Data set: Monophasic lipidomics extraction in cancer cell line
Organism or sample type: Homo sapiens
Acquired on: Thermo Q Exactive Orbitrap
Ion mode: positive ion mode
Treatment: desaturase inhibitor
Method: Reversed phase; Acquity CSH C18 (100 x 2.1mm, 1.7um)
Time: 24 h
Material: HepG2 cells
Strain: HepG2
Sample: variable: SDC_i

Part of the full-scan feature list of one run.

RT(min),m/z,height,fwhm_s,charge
8.45,788.5178,3.6e6,4,-
8.45,704.5591,3.2e6,6,1
8.45,522.5975,1.5e6,9,1
8.45,908.4766,5.9e5,4,1
8.45,858.5250,5.4e5,5,1
8.45,798.5262,5.0e5,4,-
8.45,804.4921,4.5e5,5,-
8.45,867.6582,3.7e5,5,1
8.45,852.5096,3.0e5,4,-
8.45,454.4257,2.0e5,5,-
8.47,794.6041,3.7e6,6,1
8.47,366.2638,1.7e6,11,1
8.47,478.3894,9.6e5,13,1
8.47,918.6061,8.9e5,7,1
8.47,301.1408,5.4e5,9,-
8.47,380.2792,4.5e5,11,1
8.47,492.4048,3.9e5,10,-
8.47,899.5577,3.5e5,9,-
8.47,538.5198,3.4e5,9,1
8.47,643.5664,3.1e5,5,-
8.47,438.3786,3.0e5,13,-
8.47,327.0081,2.4e5,25,-
8.47,329.0048,1.9e5,9,-
8.48,591.5349,4.9e5,6,-
8.48,383.3309,2.1e5,15,-
8.50,714.5876,2.9e6,4,1
8.50,886.6323,1.7e6,5,1
8.50,920.6205,1.6e6,10,1
8.50,820.6128,7.9e5,14,-
8.50,656.5258,7.7e5,9,-
8.50,828.6212,3.3e5,11,-
8.52,818.5669,5.5e6,7,1
8.52,655.5677,1.7e6,5,1
8.52,927.5331,1.5e6,5,1
8.52,990.6980,1.5e6,5,1
8.52,915.5995,1.1e6,7,1
8.52,674.5143,5.1e5,5,-
8.54,785.1647,2.3e6,6,3
8.54,976.6819,2.2e6,5,1
8.54,724.5267,1.8e6,5,1
8.54,784.0250,1.6e6,5,-
8.54,907.7019,1.2e6,3,-
8.54,915.7125,8.2e5,5,-
8.54,647.5588,5.5e5,5,-
8.54,563.5046,4.4e5,5,-
8.54,795.6407,3.8e5,6,-
8.54,785.6487,3.1e6,8,-
8.54,730.5750,1.4e6,7,-
8.54,785.7068,9.9e5,4,-
8.54,720.5523,7.6e5,10,-
8.54,341.3047,6.2e5,5,-
8.56,871.6865,1.2e6,5,1
8.56,828.6254,8.5e5,4,-
8.56,904.5409,1.7e6,5,1
8.56,822.5361,1.1e6,5,1
8.56,706.5728,9.1e5,7,1
8.56,897.6410,7.3e5,5,-
8.56,780.6364,6.8e5,9,-
8.58,832.5836,2.8e6,7,1
8.58,856.5842,2.1e6,5,1
8.58,790.5354,2.0e6,4,-
8.58,495.4402,1.0e6,4,-
8.58,579.5356,7.5e5,4,-
8.58,281.1648,2.1e5,12,-
8.60,753.5872,4.3e6,5,1
8.60,617.5501,2.8e6,5,-
8.60,877.5802,2.2e6,4,-
8.60,998.6466,1.5e6,4,-
8.60,530.4776,9.8e5,6,-
8.62,750.5407,2.6e6,7,1
8.62,814.6090,1.3e6,5,-
8.62,835.6900,1.1e6,10,-
8.64,854.5259,4.9e6,5,1
8.64,734.0614,2.9e6,4,-
8.64,772.5244,2.7e6,5,-
8.64,821.6699,2.0e6,4,-
8.64,736.1009,1.9e6,5,-
8.64,243.0055,1.5e6,5,-
8.64,770.6060,8.4e5,5,-
8.64,242.0557,6.2e5,4,-
8.64,627.5349,6.0e5,8,-
8.65,666.5070,3.4e6,22,1
8.67,881.5455,1.9e6,7,-
8.69,772.0752,1.8e6,7,-
8.70,798.5400,3.2e6,9,-
8.70,1151.3585,1.8e6,4,2
8.70,551.5035,1.3e6,12,-
8.70,891.7136,1.2e6,4,-
8.72,864.5699,4.2e6,7,-
8.73,761.0389,4.3e6,7,1
8.73,761.4355,1.3e6,5,-
8.74,744.6027,2.9e6,5,-
8.74,861.7041,1.8e6,8,-
8.74,783.6372,1.6e6,11,-
8.76,643.5665,2.1e6,5,-
8.78,908.6657,1.2e6,5,-
8.80,746.5744,5.8e6,7,1
8.80,813.6067,5.2e6,5,-
8.80,786.0113,3.5e6,5,-
8.80,651.5361,2.7e6,5,-
8.80,610.1872,1.3e6,5,-
8.82,601.5190,3.8e6,4,1
8.82,788.1770,2.0e6,4,2
8.82,800.6116,1.9e6,9,-
8.82,848.6101,1.5e6,4,-
8.84,764.5189,2.8e6,7,1
8.84,824.5591,2.1e6,8,1
8.84,787.0159,1.7e6,8,-
8.84,798.0874,1.1e6,4,-
8.84,917.7273,9.9e5,6,-
8.86,906.5635,2.6e6,11,1
8.86,870.6004,9.6e5,5,-
8.86,899.6636,8.6e5,9,-
8.86,556.4948,7.2e5,6,-
8.87,627.5346,3.0e6,5,1
8.87,625.6261,1.8e6,5,1
8.87,639.6356,6.8e5,5,-
8.89,855.6606,1.7e6,6,1
8.89,777.5602,1.5e6,4,-
8.89,761.1256,9.1e5,5,-
8.89,914.5757,6.6e5,5,-
8.89,552.5073,4.9e5,6,-
8.91,934.6395,2.6e6,12,1
8.91,760.6984,1.2e6,10,-
8.91,799.5430,8.3e5,8,-
8.91,749.1169,5.6e5,4,-
8.91,785.0876,5.6e5,8,-
8.92,818.6039,1.6e6,4,1
8.92,582.5089,1.2e6,16,1
8.92,798.5392,9.8e5,7,-
8.92,868.5414,8.4e5,5,-
8.92,366.2637,4.4e5,9,-
8.94,888.6453,3.4e6,7,1
8.94,887.5592,2.0e6,5,1
8.94,828.5724,1.0e6,10,1
8.94,813.5538,8.6e5,7,-
8.94,874.7075,6.9e5,12,1
8.96,834.5982,3.0e6,7,1
8.96,820.5802,2.6e6,7,1
8.96,760.4930,2.0e6,9,-
8.96,755.6031,1.1e6,5,1
8.96,881.5442,8.7e5,7,-
8.96,813.5400,8.4e5,7,-
8.97,892.6700,2.2e6,5,1
8.97,761.5318,1.9e6,7,-
8.97,761.1387,1.2e6,6,1
8.97,578.4967,8.1e5,6,-
8.97,847.6920,7.0e5,11,-
8.97,804.6237,5.2e5,6,-
8.99,577.5192,5.5e6,7,1
8.99,564.5352,4.0e6,5,1
8.99,710.5904,2.5e6,5,1
8.99,546.5243,2.0e6,5,1
8.99,759.6367,1.9e6,14,-
8.99,805.6443,1.5e6,5,1
8.99,787.1823,1.3e6,8,-
8.99,577.4935,1.3e6,5,-
8.99,841.5742,8.8e5,12,-
8.99,760.0508,7.2e5,6,-
8.99,873.6467,4.0e5,8,-
9.01,809.6508,3.6e6,7,1
9.01,786.6591,3.3e6,5,1
9.01,913.5745,1.9e6,5,1
9.01,632.5272,1.2e6,4,1
9.01,786.0362,9.5e5,12,-
9.01,848.6130,8.1e5,5,-
9.01,819.6581,4.8e5,4,-
9.03,603.5091,7.6e5,7,-
9.06,855.6589,3.3e6,6,1
9.06,869.6738,1.6e6,6,1
9.06,769.1238,1.3e6,4,1
9.06,806.5101,1.1e6,6,-
9.06,658.5408,7.1e5,7,-
9.06,604.5145,6.0e5,8,-
9.06,703.5772,5.8e5,18,-
9.06,769.0070,5.0e5,4,-
9.06,883.6880,4.9e5,4,-
9.06,744.0294,3.4e5,5,-
9.06,341.3049,3.1e5,7,-
9.08,603.5353,3.3e6,8,1
9.08,820.6204,1.6e6,5,1
9.08,806.5670,1.5e6,9,1
9.08,896.6230,8.2e5,9,1
9.08,653.5504,6.0e5,5,-
9.09,778.5899,3.3e6,5,1
9.09,778.5592,2.1e6,10,1
9.09,831.6573,1.4e6,7,-
9.09,707.4923,5.0e5,6,-
9.09,845.6700,5.0e5,8,1
9.09,619.5657,4.1e5,4,-
9.09,826.6751,3.7e5,12,-
9.09,612.5559,2.1e5,5,-
9.11,829.6786,3.5e6,4,1
9.11,850.6303,1.2e6,17,1
9.11,754.6186,9.0e5,5,1
9.11,904.6740,9.0e5,5,1
9.11,906.5620,8.7e5,6,-
9.11,782.5126,6.3e5,20,-
9.11,736.5438,5.5e5,6,1
9.11,876.6487,4.8e5,5,-
